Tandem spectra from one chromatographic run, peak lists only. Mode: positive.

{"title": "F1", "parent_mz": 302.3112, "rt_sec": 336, "msms": [[81.068, 5], [83.085, 4], [97.104, 4], [137.041, 4], [158.041, 6], [215.182, 6], [230.933, 6], [252.266, 7], [254.289, 7], [260.102, 4], [281.805, 4], [282.281, 100], [283.236, 4], [283.284, 27], [284.294, 24], [286.300, 5], [300.293, 7], [302.308, 33]]}

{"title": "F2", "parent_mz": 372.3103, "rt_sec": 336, "msms": [[85.028, 82], [90.979, 25], [179.105, 19], [189.965, 22], [242.927, 18], [243.133, 18], [251.166, 22], [268.262, 25], [291.014, 25], [292.039, 22], [329.004, 18], [338.998, 47], [349.006, 39], [355.953, 22], [356.288, 32], [358.006, 57], [368.804, 20], [372.315, 100]]}

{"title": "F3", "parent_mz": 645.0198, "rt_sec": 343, "msms": [[122.057, 97], [132.025, 88], [180.064, 75], [205.101, 70], [317.086, 78], [368.968, 65], [390.907, 80], [466.261, 80], [480.472, 70], [507.127, 65], [521.826, 65], [539.276, 88], [557.282, 85], [566.244, 65], [593.296, 100], [594.282, 88], [598.310, 88], [598.811, 70]]}

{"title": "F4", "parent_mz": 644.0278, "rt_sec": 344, "msms": [[173.134, 57], [213.121, 55], [213.976, 64], [264.039, 61], [354.031, 82], [356.410, 77], [404.057, 77], [407.163, 61], [417.907, 82], [525.289, 82], [541.240, 75], [557.274, 86], [577.287, 68], [578.695, 75], [593.321, 66], [599.964, 100], [621.326, 80], [642.349, 59]]}

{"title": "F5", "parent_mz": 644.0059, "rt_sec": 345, "msms": [[118.921, 10], [172.948, 8], [190.954, 8], [220.902, 10], [244.060, 11], [259.057, 9], [331.962, 10], [336.060, 9], [416.799, 10], [453.075, 10], [499.010, 10], [562.414, 9], [580.285, 16], [601.126, 11], [604.035, 12], [617.328, 9], [625.097, 11], [644.011, 100]]}

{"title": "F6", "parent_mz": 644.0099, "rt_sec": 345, "msms": [[126.054, 7], [190.957, 9], [212.993, 8], [245.926, 6], [247.963, 9], [298.948, 6], [342.134, 6], [413.296, 9], [420.740, 8], [432.743, 8], [513.940, 6], [531.229, 8], [534.888, 8], [582.021, 7], [600.757, 7], [613.092, 7], [642.401, 9], [644.013, 100]]}

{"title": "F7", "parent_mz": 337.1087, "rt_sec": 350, "msms": [[151.011, 5], [158.920, 5], [193.127, 5], [226.102, 7], [236.253, 10], [238.937, 6], [252.113, 4], [289.254, 5], [295.140, 5], [312.061, 5], [325.706, 6], [331.185, 8], [331.220, 17], [335.241, 5], [337.107, 100]]}

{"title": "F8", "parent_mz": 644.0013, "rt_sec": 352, "msms": [[172.938, 57], [173.127, 57], [213.957, 57], [240.792, 82], [317.068, 100], [331.826, 64], [414.995, 91], [494.893, 59], [499.511, 84], [557.278, 59], [560.043, 61], [578.605, 57], [582.009, 57], [593.350, 59], [599.285, 59], [600.003, 68], [602.035, 86], [622.059, 68]]}

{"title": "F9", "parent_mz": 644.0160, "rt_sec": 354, "msms": [[125.029, 6], [127.041, 7], [172.946, 6], [190.950, 13], [206.106, 6], [207.018, 7], [208.962, 6], [263.079, 6], [288.088, 8], [290.073, 6], [317.073, 7], [353.208, 7], [372.134, 6], [395.223, 6], [440.706, 7], [596.916, 8], [598.301, 7], [644.008, 100]]}

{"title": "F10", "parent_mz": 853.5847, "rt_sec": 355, "msms": [[90.977, 8], [171.118, 5], [292.999, 5], [304.087, 5], [343.229, 5], [376.200, 5], [417.821, 6], [454.797, 8], [552.529, 12], [623.040, 6], [681.271, 5], [767.070, 5], [792.748, 6], [806.511, 8], [807.967, 7], [813.652, 6], [818.479, 6], [853.587, 100]]}

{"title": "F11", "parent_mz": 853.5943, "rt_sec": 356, "msms": [[138.057, 4], [158.900, 3], [184.070, 4], [287.141, 4], [350.850, 4], [414.680, 4], [430.061, 3], [462.843, 4], [467.115, 4], [506.728, 3], [523.150, 5], [536.503, 4], [554.660, 5], [577.185, 3], [635.020, 3], [706.969, 3], [785.719, 3], [853.588, 100]]}

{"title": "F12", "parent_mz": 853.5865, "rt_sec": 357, "msms": [[125.025, 4], [136.929, 5], [184.070, 6], [255.979, 3], [265.902, 5], [273.169, 4], [341.173, 4], [423.282, 4], [427.107, 4], [470.865, 4], [552.524, 4], [553.522, 4], [636.030, 5], [681.487, 5], [686.311, 5], [717.597, 5], [750.694, 4], [853.588, 100]]}

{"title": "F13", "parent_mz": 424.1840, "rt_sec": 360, "msms": [[123.043, 36], [175.039, 33], [175.114, 16], [199.072, 21], [215.136, 14], [217.087, 18], [233.081, 19], [307.077, 17], [327.118, 15], [327.176, 17], [337.112, 14], [338.050, 15], [355.120, 79], [355.218, 71], [389.051, 17], [405.167, 18], [422.235, 21], [424.178, 100]]}

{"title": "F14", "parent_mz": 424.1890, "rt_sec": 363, "msms": [[85.027, 17], [149.059, 38], [151.039, 18], [163.004, 13], [175.040, 82], [189.091, 17], [190.913, 17], [217.092, 25], [293.080, 13], [335.082, 14], [337.107, 15], [337.222, 18], [355.122, 100], [363.062, 13], [368.111, 13], [368.807, 14], [391.372, 14], [405.164, 13]]}

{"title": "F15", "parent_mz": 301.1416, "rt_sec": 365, "msms": [[123.082, 4], [125.098, 4], [149.131, 6], [162.921, 4], [233.971, 4], [238.832, 4], [238.873, 3], [245.082, 12], [258.055, 5], [271.104, 5], [276.175, 5], [282.283, 9], [283.275, 4], [284.309, 4], [293.964, 3], [295.146, 4], [297.069, 6], [301.144, 100]]}

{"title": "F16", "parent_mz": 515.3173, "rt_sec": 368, "msms": [[104.107, 17], [136.081, 7], [145.997, 8], [165.103, 6], [168.977, 6], [224.959, 6], [271.027, 6], [279.008, 7], [313.280, 8], [318.952, 7], [325.005, 6], [375.117, 6], [459.244, 25], [487.565, 6], [489.903, 7], [513.200, 7], [513.817, 9], [515.317, 100]]}

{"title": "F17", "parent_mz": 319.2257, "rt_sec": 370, "msms": [[86.097, 6], [109.100, 5], [124.106, 6], [125.105, 5], [128.031, 6], [129.053, 5], [150.896, 4], [159.003, 6], [191.045, 7], [209.935, 5], [245.884, 4], [278.012, 7], [282.939, 6], [298.340, 5], [312.083, 6], [316.044, 6], [317.215, 18], [319.228, 100]]}

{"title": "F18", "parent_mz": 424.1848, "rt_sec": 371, "msms": [[149.062, 11], [178.049, 8], [191.108, 100], [203.024, 9], [205.092, 10], [217.085, 8], [233.079, 8], [235.052, 8], [245.081, 11], [255.111, 8], [337.100, 10], [355.125, 19], [403.018, 8], [405.079, 8], [405.170, 25], [405.189, 26], [406.161, 8], [424.183, 32]]}

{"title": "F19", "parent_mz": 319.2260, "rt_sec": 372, "msms": [[111.040, 4], [150.062, 8], [184.072, 7], [219.878, 4], [240.951, 5], [243.271, 11], [251.126, 6], [255.868, 4], [256.912, 8], [290.022, 4], [292.923, 5], [297.209, 7], [302.830, 7], [314.926, 6], [319.226, 100]]}

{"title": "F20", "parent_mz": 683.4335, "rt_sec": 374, "msms": [[216.925, 5], [266.283, 7], [303.040, 5], [322.809, 6], [327.300, 7], [372.959, 4], [475.242, 4], [538.532, 12], [539.487, 5], [539.527, 7], [539.558, 5], [561.605, 8], [618.325, 4], [628.301, 4], [640.286, 6], [650.580, 4], [680.560, 8], [683.435, 100]]}

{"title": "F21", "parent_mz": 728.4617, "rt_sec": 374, "msms": [[140.064, 7], [244.988, 10], [277.171, 8], [279.262, 8], [315.181, 9], [318.887, 14], [341.202, 8], [363.179, 7], [382.998, 7], [487.537, 9], [641.359, 20], [644.006, 10], [657.471, 9], [677.330, 10], [685.964, 7], [707.510, 7], [726.417, 11], [728.466, 100]]}

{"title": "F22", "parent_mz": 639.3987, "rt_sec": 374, "msms": [[115.076, 7], [142.064, 7], [156.061, 7], [202.927, 10], [220.044, 7], [240.957, 7], [259.115, 7], [338.075, 7], [460.854, 9], [476.227, 7], [493.142, 9], [508.236, 8], [526.796, 9], [536.929, 8], [553.295, 7], [580.272, 9], [622.001, 12], [639.401, 100]]}

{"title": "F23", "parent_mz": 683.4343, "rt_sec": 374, "msms": [[180.887, 4], [198.052, 4], [327.174, 3], [355.294, 3], [419.880, 3], [464.322, 3], [475.306, 4], [503.050, 4], [539.522, 12], [562.804, 3], [597.329, 7], [638.120, 4], [640.455, 5], [657.557, 4], [660.192, 4], [663.317, 5], [663.976, 4], [683.433, 100]]}

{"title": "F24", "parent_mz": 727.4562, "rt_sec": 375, "msms": [[142.049, 5], [155.051, 5], [244.125, 5], [267.105, 5], [271.153, 5], [273.146, 6], [303.161, 5], [337.207, 5], [412.690, 6], [428.199, 5], [435.185, 5], [462.928, 5], [495.247, 5], [524.490, 6], [641.354, 6], [655.357, 5], [680.361, 6], [727.456, 100]]}

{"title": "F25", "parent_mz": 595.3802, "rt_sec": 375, "msms": [[125.131, 6], [128.997, 6], [144.105, 13], [195.040, 6], [300.159, 5], [339.281, 5], [341.306, 7], [345.152, 5], [359.195, 5], [416.977, 5], [437.274, 6], [463.695, 7], [493.181, 5], [509.237, 8], [509.272, 7], [549.441, 7], [563.015, 5], [595.382, 100]]}

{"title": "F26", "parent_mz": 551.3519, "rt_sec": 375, "msms": [[93.073, 9], [104.101, 9], [154.944, 11], [183.791, 6], [193.089, 7], [208.003, 7], [341.315, 6], [353.200, 6], [360.208, 6], [368.904, 7], [373.080, 6], [395.660, 7], [465.389, 6], [466.795, 6], [471.770, 6], [541.306, 6], [549.381, 11], [551.356, 100]]}

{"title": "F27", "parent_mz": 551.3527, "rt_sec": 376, "msms": [[127.033, 5], [139.969, 4], [148.118, 5], [157.955, 5], [257.095, 4], [260.949, 6], [346.206, 5], [373.956, 5], [415.961, 4], [418.920, 4], [425.222, 4], [446.330, 5], [463.116, 4], [466.798, 5], [483.536, 5], [510.517, 4], [548.416, 4], [551.356, 100]]}

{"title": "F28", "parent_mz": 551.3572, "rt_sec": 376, "msms": [[179.971, 3], [239.964, 4], [250.030, 2], [260.027, 3], [287.148, 6], [375.103, 3], [395.057, 3], [408.219, 2], [451.194, 3], [466.258, 3], [490.138, 4], [495.539, 3], [501.137, 3], [505.015, 2], [519.066, 3], [522.688, 3], [532.388, 4], [551.356, 100]]}

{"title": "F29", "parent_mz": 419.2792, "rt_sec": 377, "msms": [[195.131, 5], [201.064, 6], [202.092, 5], [227.111, 5], [229.008, 5], [241.864, 6], [264.167, 7], [288.931, 8], [293.139, 6], [303.187, 5], [308.939, 8], [319.123, 8], [342.788, 4], [357.206, 5], [363.182, 9], [380.967, 5], [394.795, 7], [419.279, 100]]}

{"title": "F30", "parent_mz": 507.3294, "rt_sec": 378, "msms": [[104.107, 4], [123.118, 2], [124.076, 3], [145.102, 3], [148.095, 2], [235.974, 3], [237.071, 2], [276.073, 2], [280.093, 3], [332.230, 3], [341.169, 2], [341.245, 3], [369.348, 4], [403.659, 2], [421.363, 3], [425.217, 3], [504.380, 3], [507.331, 100]]}

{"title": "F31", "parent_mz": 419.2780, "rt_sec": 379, "msms": [[155.011, 10], [157.090, 8], [185.056, 6], [189.076, 6], [218.078, 6], [251.046, 8], [321.210, 8], [331.224, 8], [339.230, 40], [340.226, 14], [357.239, 33], [367.180, 6], [375.246, 27], [416.655, 9], [417.042, 9], [417.231, 9], [417.744, 7], [419.275, 100]]}

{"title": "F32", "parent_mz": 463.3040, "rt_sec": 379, "msms": [[162.897, 4], [186.084, 5], [225.165, 6], [228.090, 7], [279.200, 5], [339.210, 9], [343.212, 5], [345.198, 6], [345.261, 5], [346.241, 6], [377.785, 4], [379.228, 5], [384.169, 5], [393.178, 7], [396.922, 6], [406.721, 7], [425.333, 5], [463.304, 100]]}

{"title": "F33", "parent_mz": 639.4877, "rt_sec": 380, "msms": [[165.092, 3], [225.154, 3], [273.131, 3], [310.795, 4], [321.211, 20], [322.213, 4], [337.188, 3], [339.224, 80], [340.221, 7], [341.224, 5], [345.044, 4], [357.233, 100], [358.233, 23], [375.243, 44], [376.246, 5], [491.147, 3], [603.491, 3], [639.487, 77]]}

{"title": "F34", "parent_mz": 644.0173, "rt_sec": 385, "msms": [[98.984, 7], [175.951, 6], [239.042, 7], [281.050, 9], [351.927, 6], [435.997, 9], [506.364, 8], [576.249, 7], [590.029, 7], [595.126, 9], [595.751, 6], [597.261, 11], [602.736, 6], [611.829, 8], [623.497, 6], [641.013, 6], [641.394, 7], [644.013, 100]]}

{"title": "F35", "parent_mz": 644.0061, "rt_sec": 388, "msms": [[83.083, 7], [85.099, 7], [128.952, 9], [183.208, 7], [205.155, 10], [241.072, 9], [265.249, 9], [286.956, 9], [318.075, 9], [365.139, 17], [427.722, 8], [539.091, 8], [573.092, 9], [596.767, 8], [612.049, 8], [621.021, 7], [623.070, 7], [644.011, 100]]}

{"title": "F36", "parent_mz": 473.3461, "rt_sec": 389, "msms": [[135.118, 6], [136.919, 8], [137.098, 8], [168.083, 6], [174.014, 10], [184.073, 9], [285.252, 7], [286.114, 12], [337.201, 8], [356.107, 7], [362.952, 6], [373.227, 16], [392.020, 7], [415.875, 6], [416.113, 8], [418.814, 6], [422.850, 6], [473.347, 100]]}

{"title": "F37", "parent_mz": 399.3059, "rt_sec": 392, "msms": [[84.880, 7], [125.138, 5], [149.063, 6], [199.028, 5], [215.914, 5], [245.935, 6], [245.978, 4], [258.968, 4], [285.966, 5], [305.292, 5], [355.207, 5], [368.005, 5], [370.157, 6], [373.239, 5], [383.339, 5], [387.013, 6], [387.184, 7], [399.307, 100]]}

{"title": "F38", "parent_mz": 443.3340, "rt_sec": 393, "msms": [[128.027, 7], [133.090, 5], [144.081, 5], [207.919, 5], [223.014, 6], [228.098, 7], [247.925, 7], [266.968, 5], [293.230, 5], [308.123, 6], [309.114, 6], [355.740, 7], [387.238, 7], [401.178, 5], [402.799, 9], [420.955, 6], [441.331, 15], [443.335, 100]]}

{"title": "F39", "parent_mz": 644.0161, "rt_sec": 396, "msms": [[99.057, 11], [163.020, 8], [172.898, 8], [175.001, 7], [185.101, 10], [194.083, 8], [242.281, 7], [286.987, 13], [336.883, 7], [341.306, 8], [380.250, 8], [416.893, 9], [421.055, 8], [464.120, 7], [539.141, 12], [626.701, 10], [641.146, 13], [644.012, 100]]}

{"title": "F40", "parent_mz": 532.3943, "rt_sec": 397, "msms": [[146.982, 80], [154.946, 31], [173.073, 39], [290.057, 37], [369.350, 34], [375.109, 70], [388.972, 35], [400.819, 34], [418.325, 37], [438.142, 38], [447.190, 32], [460.237, 34], [470.828, 32], [471.018, 37], [473.043, 41], [507.136, 34], [530.252, 52], [532.388, 100]]}

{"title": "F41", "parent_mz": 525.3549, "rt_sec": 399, "msms": [[106.052, 13], [106.080, 11], [163.005, 9], [184.075, 26], [241.970, 5], [261.025, 6], [270.027, 6], [341.308, 32], [342.269, 6], [354.297, 12], [359.313, 6], [360.329, 7], [400.201, 7], [430.148, 6], [499.538, 9], [508.318, 7], [510.341, 6], [525.354, 100]]}

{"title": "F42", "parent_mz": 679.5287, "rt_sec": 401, "msms": [[123.127, 10], [184.073, 19], [187.147, 8], [242.966, 6], [266.289, 8], [281.303, 7], [308.300, 8], [316.877, 8], [326.305, 7], [327.076, 7], [337.071, 7], [348.130, 7], [538.521, 100], [539.526, 47], [550.968, 9], [657.310, 9], [677.376, 8], [679.524, 20]]}

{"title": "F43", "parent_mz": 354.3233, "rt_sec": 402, "msms": [[119.082, 73], [123.116, 97], [135.046, 81], [149.133, 95], [184.069, 65], [197.016, 62], [224.169, 54], [227.065, 59], [247.241, 57], [252.889, 65], [256.253, 68], [260.038, 73], [282.783, 76], [314.959, 76], [335.312, 59], [345.729, 97], [352.720, 89], [354.321, 100]]}

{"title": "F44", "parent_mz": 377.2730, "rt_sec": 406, "msms": [[98.068, 6], [111.119, 7], [172.950, 14], [223.880, 6], [225.993, 7], [269.168, 6], [293.113, 8], [297.066, 6], [317.203, 7], [319.224, 8], [327.082, 6], [331.227, 10], [331.290, 6], [357.756, 8], [366.248, 8], [368.190, 5], [374.947, 6], [377.273, 100]]}

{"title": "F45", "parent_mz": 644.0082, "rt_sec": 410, "msms": [[84.959, 11], [140.066, 9], [229.164, 11], [235.965, 12], [293.197, 10], [317.046, 8], [317.074, 10], [331.114, 10], [354.220, 10], [363.243, 13], [384.984, 9], [479.194, 10], [506.876, 8], [579.038, 8], [579.293, 8], [589.552, 8], [599.741, 8], [644.009, 100]]}

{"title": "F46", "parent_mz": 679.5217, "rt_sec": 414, "msms": [[184.050, 5], [184.076, 18], [221.964, 6], [284.298, 6], [397.987, 7], [464.148, 6], [497.105, 6], [520.530, 9], [536.529, 13], [537.487, 12], [538.465, 22], [538.520, 100], [539.529, 51], [540.530, 18], [621.052, 5], [630.951, 5], [676.551, 7], [677.525, 10]]}

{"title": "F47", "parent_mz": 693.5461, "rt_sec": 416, "msms": [[159.005, 5], [211.131, 7], [216.919, 5], [322.312, 9], [484.941, 5], [523.472, 5], [534.533, 17], [550.521, 12], [551.445, 7], [552.536, 100], [553.487, 7], [553.535, 14], [554.540, 5], [583.270, 5], [642.342, 5], [676.145, 7], [691.454, 14], [693.553, 20]]}

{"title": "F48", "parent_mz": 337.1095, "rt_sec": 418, "msms": [[83.084, 4], [125.121, 3], [150.077, 3], [166.197, 4], [170.150, 3], [185.081, 7], [199.154, 4], [239.022, 3], [264.272, 6], [274.966, 3], [278.896, 6], [314.064, 3], [314.210, 4], [320.254, 4], [322.325, 3], [335.184, 3], [337.106, 100]]}

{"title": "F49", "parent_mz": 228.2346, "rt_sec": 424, "msms": [[90.979, 6], [97.101, 10], [138.981, 6], [145.927, 6], [158.961, 5], [177.010, 7], [228.233, 100]]}

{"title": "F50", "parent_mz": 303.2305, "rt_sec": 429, "msms": [[93.067, 6], [115.966, 6], [121.105, 10], [127.147, 8], [141.070, 7], [208.996, 7], [228.126, 8], [248.172, 7], [255.148, 6], [284.940, 5], [291.173, 5], [292.906, 7], [303.229, 100]]}

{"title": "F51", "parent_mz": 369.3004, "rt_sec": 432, "msms": [[101.074, 7], [103.083, 4], [184.071, 4], [202.963, 4], [211.861, 5], [232.065, 4], [247.937, 4], [253.865, 6], [276.988, 6], [288.061, 4], [291.156, 6], [300.930, 5], [309.280, 4], [327.017, 5], [339.352, 6], [348.014, 6], [367.211, 4], [369.300, 100]]}

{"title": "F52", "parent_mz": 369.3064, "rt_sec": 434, "msms": [[86.063, 77], [95.088, 57], [122.024, 86], [142.997, 74], [161.135, 60], [185.062, 60], [203.176, 74], [217.204, 63], [247.938, 49], [252.077, 54], [266.816, 51], [307.994, 100], [322.988, 46], [324.215, 69], [347.031, 97], [347.982, 51], [367.268, 60], [367.340, 63]]}

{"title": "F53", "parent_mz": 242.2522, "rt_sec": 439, "msms": [[117.958, 20], [142.088, 17], [227.220, 25], [242.252, 100]]}

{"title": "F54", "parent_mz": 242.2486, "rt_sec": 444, "msms": [[81.070, 8], [84.082, 16], [90.976, 8], [197.037, 7], [224.241, 11], [242.251, 100]]}

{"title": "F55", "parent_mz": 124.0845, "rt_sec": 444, "msms": [[107.064, 7], [115.964, 9], [124.088, 100]]}

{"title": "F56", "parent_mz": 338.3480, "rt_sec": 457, "msms": [[107.967, 47], [123.086, 47], [131.084, 40], [132.990, 33], [184.883, 35], [200.896, 33], [218.871, 38], [236.239, 100], [240.229, 35], [265.238, 29], [277.120, 45], [296.335, 31], [300.802, 36], [303.125, 55], [303.311, 36], [323.922, 35]]}

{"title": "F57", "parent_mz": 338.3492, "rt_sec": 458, "msms": [[80.949, 37], [114.090, 30], [125.073, 37], [138.908, 42], [165.009, 32], [198.155, 25], [205.879, 22], [212.851, 22], [222.919, 42], [264.233, 40], [269.153, 34], [303.325, 41], [322.315, 29], [331.201, 36], [336.190, 29], [338.344, 100]]}

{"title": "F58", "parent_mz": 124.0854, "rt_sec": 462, "msms": [[99.947, 6], [124.087, 100]]}

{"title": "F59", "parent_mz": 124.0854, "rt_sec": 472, "msms": [[83.056, 2], [84.044, 2], [124.086, 100]]}

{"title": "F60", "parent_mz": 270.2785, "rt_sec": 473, "msms": [[90.975, 39], [98.094, 50], [111.112, 52], [135.120, 67], [156.125, 65], [176.146, 50], [230.139, 100], [254.244, 50], [267.843, 61]]}

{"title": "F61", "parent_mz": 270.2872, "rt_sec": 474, "msms": [[90.977, 50], [144.094, 100], [159.931, 50], [171.101, 50], [177.165, 61], [186.106, 42]]}

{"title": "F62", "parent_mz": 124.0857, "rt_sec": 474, "msms": [[106.026, 2], [115.962, 2], [116.971, 3], [121.021, 2], [124.087, 100]]}

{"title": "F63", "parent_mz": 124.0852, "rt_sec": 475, "msms": [[74.937, 4], [83.058, 4], [97.071, 2], [116.970, 5], [124.087, 100]]}

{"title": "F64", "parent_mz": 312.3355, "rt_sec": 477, "msms": [[87.027, 21], [88.078, 25], [89.076, 30], [125.132, 17], [149.067, 16], [184.888, 26], [185.136, 28], [254.145, 25], [256.278, 28], [265.221, 26], [268.978, 21], [270.280, 23], [277.024, 22], [277.218, 23], [298.242, 24], [310.310, 100]]}

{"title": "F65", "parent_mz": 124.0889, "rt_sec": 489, "msms": [[102.951, 1], [124.087, 100]]}

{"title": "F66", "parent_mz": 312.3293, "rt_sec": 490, "msms": [[142.017, 4], [149.059, 12], [195.133, 4], [209.091, 5], [216.928, 4], [242.851, 3], [255.120, 4], [265.250, 3], [270.276, 6], [280.909, 4], [294.887, 5], [295.220, 4], [295.301, 5], [308.901, 6], [312.329, 100]]}

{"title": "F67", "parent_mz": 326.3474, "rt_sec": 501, "msms": [[86.104, 6], [158.962, 5], [184.885, 13], [210.887, 6], [224.097, 5], [228.895, 5], [242.246, 5], [243.881, 8], [261.895, 11], [266.284, 6], [279.901, 8], [279.930, 6], [282.218, 8], [282.832, 7], [284.295, 100], [285.300, 46], [290.219, 6], [326.343, 6]]}

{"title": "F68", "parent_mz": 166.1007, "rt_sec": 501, "msms": [[120.080, 16], [124.088, 100], [125.091, 17]]}

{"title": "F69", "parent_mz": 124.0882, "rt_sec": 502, "msms": [[83.059, 4], [84.053, 1], [107.062, 2], [116.972, 2], [124.087, 100]]}

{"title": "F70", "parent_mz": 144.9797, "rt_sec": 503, "msms": [[85.038, 6], [86.013, 6], [117.978, 3], [118.967, 5], [121.966, 100], [121.996, 4], [131.963, 21]]}

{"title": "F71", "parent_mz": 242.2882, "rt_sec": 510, "msms": [[90.979, 6], [123.056, 5], [184.887, 4], [242.285, 100]]}

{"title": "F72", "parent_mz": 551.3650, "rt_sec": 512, "msms": [[146.031, 26], [216.920, 55], [236.157, 23], [296.259, 44], [298.340, 100], [299.349, 30], [300.357, 26], [343.785, 24], [346.791, 26], [377.235, 23], [383.185, 26], [384.753, 31], [465.230, 24], [473.403, 27], [493.988, 29], [504.880, 26], [546.454, 36], [548.500, 37]]}

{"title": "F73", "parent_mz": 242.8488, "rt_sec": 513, "msms": [[85.101, 29], [107.968, 26], [116.967, 28], [184.891, 100], [210.891, 36]]}

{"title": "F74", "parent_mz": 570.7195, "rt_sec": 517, "msms": [[143.000, 12], [201.964, 10], [216.923, 10], [235.908, 11], [268.306, 9], [282.280, 11], [312.336, 18], [313.203, 13], [325.813, 16], [332.852, 9], [346.771, 11], [370.795, 10], [380.740, 10], [521.568, 12], [549.495, 9], [568.449, 11], [568.564, 33], [570.722, 100]]}

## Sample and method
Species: Homo sapiens
MS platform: impact
Preparation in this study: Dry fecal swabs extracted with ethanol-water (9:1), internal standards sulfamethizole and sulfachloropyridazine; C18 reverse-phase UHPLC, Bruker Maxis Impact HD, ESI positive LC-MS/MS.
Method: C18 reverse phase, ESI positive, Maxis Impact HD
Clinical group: healthy
Material: feces
Time: day 12
Extract: ethanol-water (9:1)
Study: Malawi Legume Study
MassIVE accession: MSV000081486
